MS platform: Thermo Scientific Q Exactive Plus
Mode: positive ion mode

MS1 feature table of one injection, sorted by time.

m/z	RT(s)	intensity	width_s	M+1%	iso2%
477.357	824	1.3e6	6	59	-
550.386	824	6.6e5	5	63	-
500.359	825	9.4e5	3	58	-
526.318	825	5.0e5	6	-	-
478.347	826	1.7e6	3	53	-
285.242	826	4.7e5	3	-	-
279.159	827	3.5e6	3	14	-
149.023	827	2.3e6	3	-	-
528.373	827	7.8e5	6	56	-
269.247	827	7.2e5	4	-	-
862.607	827	6.3e5	8	63	-
301.141	827	6.0e5	3	-	-
541.537	827	4.9e5	43	-	-
456.334	828	3.0e6	3	58	-
214.216	828	2.9e6	3	-	-
672.451	828	1.8e6	5	30	-
89.506	828	1.1e6	24	-	-
570.456	828	1.1e6	2	-	-
563.354	828	1.0e6	2	-	-
479.372	828	9.1e5	5	-	-
90.976	828	7.3e5	3	-	-
506.360	828	6.1e5	6	75	-
443.351	828	5.2e5	5	-	-
129.987	828	5.0e5	23	-	-
727.010	828	4.6e5	5	-	-
434.321	828	3.9e6	4	54	-
791.156	828	2.0e6	3	43	-
672.488	828	1.5e6	3	-	-
228.232	828	6.0e5	3	-	-
425.808	828	5.7e5	3	-	-
704.495	828	4.8e5	5	88	-
140.068	828	4.6e5	4	-	-
341.229	829	2.4e6	4	-	-
336.274	829	1.8e6	3	-	-
540.534	829	1.1e6	54	-	-
484.347	829	5.3e5	5	-	-
806.581	830	3.7e6	3	50	13
412.308	830	2.1e6	3	-	-
526.430	830	1.4e6	3	-	-
403.795	830	8.3e5	4	-	-
414.786	830	8.1e5	3	-	-
682.483	830	6.3e5	7	120	-
688.482	830	4.6e5	7	-	-
760.540	831	4.2e6	6	40	-
385.255	831	2.5e6	3	-	-
556.404	831	2.1e6	5	27	-
600.431	831	1.3e6	4	-	-
441.329	831	9.2e5	7	-	-
644.457	831	8.3e5	5	-	-
468.388	831	8.1e5	3	-	-
468.352	832	3.7e6	5	25	-
482.404	832	3.5e6	4	26	-
512.378	832	3.1e6	5	28	-
89.058	832	1.3e6	5	-	-
429.282	832	1.3e6	4	-	-
475.302	832	7.6e5	3	-	-
473.307	832	7.5e5	4	-	-
452.312	832	7.3e5	3	-	-
660.469	832	6.9e5	5	107	-
853.583	832	5.9e5	8	-	-
743.512	832	5.3e5	5	-	-
438.378	832	3.6e6	3	25	-
723.485	832	1.8e6	2	-	-
85.100	832	1.2e6	6	-	-
89.060	832	1.0e6	5	-	-
435.809	832	8.4e5	7	-	-
551.394	832	7.9e5	3	-	-
424.362	832	7.8e5	3	-	-
848.628	833	3.8e6	8	47	17
460.349	833	1.5e6	3	-	-
638.457	833	8.8e5	6	72	-
499.338	833	8.3e5	3	-	-
494.383	833	7.5e5	3	-	-
761.586	833	6.9e5	38	-	-
97.425	833	5.4e5	5	-	-
679.459	834	2.0e6	3	41	-
394.352	834	1.6e6	3	-	-
632.399	834	1.4e6	2	-	-
529.381	834	1.2e6	3	76	-
635.432	835	3.3e6	4	39	-
613.451	835	1.5e6	4	-	-
431.351	835	1.1e6	3	-	-
616.443	835	8.8e5	6	83	-
110.521	835	7.5e5	25	-	-
433.331	835	6.9e5	8	61	-
436.311	835	4.6e5	6	-	-
507.368	835	2.8e6	3	74	-
686.467	835	1.7e6	5	34	-
588.372	835	1.5e6	3	-	-
594.430	835	1.3e6	5	56	-
424.818	835	1.3e6	9	43	-
350.326	835	6.7e5	2	-	-
247.242	836	3.1e6	2	-	-
569.424	836	2.8e6	3	-	-
544.346	836	2.3e6	2	-	-
655.458	836	1.9e6	3	42	-
213.184	836	1.7e6	2	-	-
602.542	836	1.6e6	2	-	-
396.219	836	1.6e6	5	24	-
501.338	836	1.6e6	4	-	-
227.200	836	1.5e6	3	-	-
199.169	836	1.4e6	2	-	-
185.153	836	1.0e6	2	-	-
167.143	836	9.5e5	3	-	-
149.132	836	6.6e5	2	-	-
349.273	836	5.7e5	3	-	-
607.380	836	5.7e5	3	-	-
485.355	837	4.2e6	3	57	-
732.545	838	3.3e6	7	-	-
457.312	838	2.8e6	3	-	-
457.292	838	1.3e6	3	-	-
758.524	838	9.6e5	5	-	-
572.417	838	8.9e5	9	71	-
623.433	838	5.2e5	5	64	-
786.599	838	5.0e5	38	-	-
500.321	839	2.3e6	3	41	-
391.284	839	1.5e6	4	-	-
454.829	839	1.4e6	3	-	-
526.430	839	1.1e6	3	-	-
908.648	839	1.1e6	3	-	-
764.480	839	6.4e5	3	43	-
97.424	839	5.5e5	6	-	-
413.286	839	2.7e6	3	27	-
417.335	839	2.6e6	3	-	-
482.404	839	1.9e6	3	-	-
774.556	839	1.4e6	5	52	-
85.100	839	1.2e6	5	-	-
97.424	839	8.9e5	13	-	-
556.406	839	8.1e5	3	-	-
391.304	839	7.4e5	2	-	-
693.474	839	5.7e5	5	-	-
553.723	839	4.8e5	3	95	-
864.623	840	3.9e6	3	48	12
438.378	840	2.6e6	3	31	-
443.807	840	1.6e6	3	40	-
432.815	840	1.6e6	3	62	-
165.112	840	1.4e6	3	-	-
550.404	840	1.4e6	6	68	-
445.367	840	1.2e6	3	-	-
85.101	840	1.1e6	4	-	-
394.352	840	1.1e6	4	-	-
165.091	840	1.0e6	3	-	-
427.356	840	9.8e5	3	-	-
846.612	840	9.2e5	6	64	-
720.451	840	8.8e5	4	-	-
579.407	840	7.1e5	5	73	-
423.810	840	4.9e5	5	-	-
456.295	841	2.7e6	2	-	-
512.378	841	1.7e6	3	-	-
461.250	841	1.6e6	2	-	-
528.391	841	1.5e6	7	54	-
432.324	841	1.1e6	4	-	-
484.347	841	5.5e5	5	-	-
410.803	842	2.2e6	3	46	-
346.271	842	1.9e6	3	-	-
421.794	842	1.7e6	3	-	-
506.378	842	1.5e6	8	57	-
369.261	842	1.4e6	3	-	-
283.224	842	1.3e6	4	-	-
676.425	842	1.2e6	3	39	-
261.242	842	8.2e5	4	-	-
825.553	842	5.4e5	3	-	-
539.049	842	5.2e5	4	79	-
730.494	842	1.2e6	5	36	13
658.472	842	7.2e5	6	33	-
557.394	842	6.6e5	4	62	-
462.334	842	5.3e5	3	-	-
468.352	843	1.9e6	3	27	-
632.399	843	1.8e6	3	40	-
781.527	843	1.1e6	3	-	-
388.790	843	1.1e6	2	46	-
228.232	843	8.0e5	3	-	-
86.285	843	6.3e5	2	-	-
380.276	843	6.2e5	3	-	-
535.381	843	6.1e5	6	74	-
320.279	844	2.7e6	3	-	-
564.295	844	1.1e6	2	-	-
614.446	844	1.0e6	5	35	-
440.321	844	6.7e5	3	-	-
429.318	844	4.9e5	3	-	-
321.240	845	3.4e6	3	-	-
588.373	845	2.4e6	4	42	-
424.326	845	2.4e6	4	21	-
737.501	845	2.0e6	4	37	-
281.247	845	1.7e6	3	-	-
316.284	845	1.0e6	3	-	-
605.422	845	1.0e6	6	-	-
394.203	845	7.6e5	3	-	-
218.119	845	6.5e5	3	-	-
715.520	845	5.7e5	3	36	-
461.362	845	5.4e5	4	-	-
263.237	845	4.8e5	3	-	-
570.420	846	1.4e6	4	-	-
642.477	846	7.0e5	6	27	-
513.368	846	6.2e5	5	61	-
491.355	846	5.5e5	6	51	-
430.295	846	5.0e5	3	-	-
544.347	847	3.0e6	3	37	-
693.475	847	2.9e6	3	42	-
818.582	847	2.4e6	7	46	-
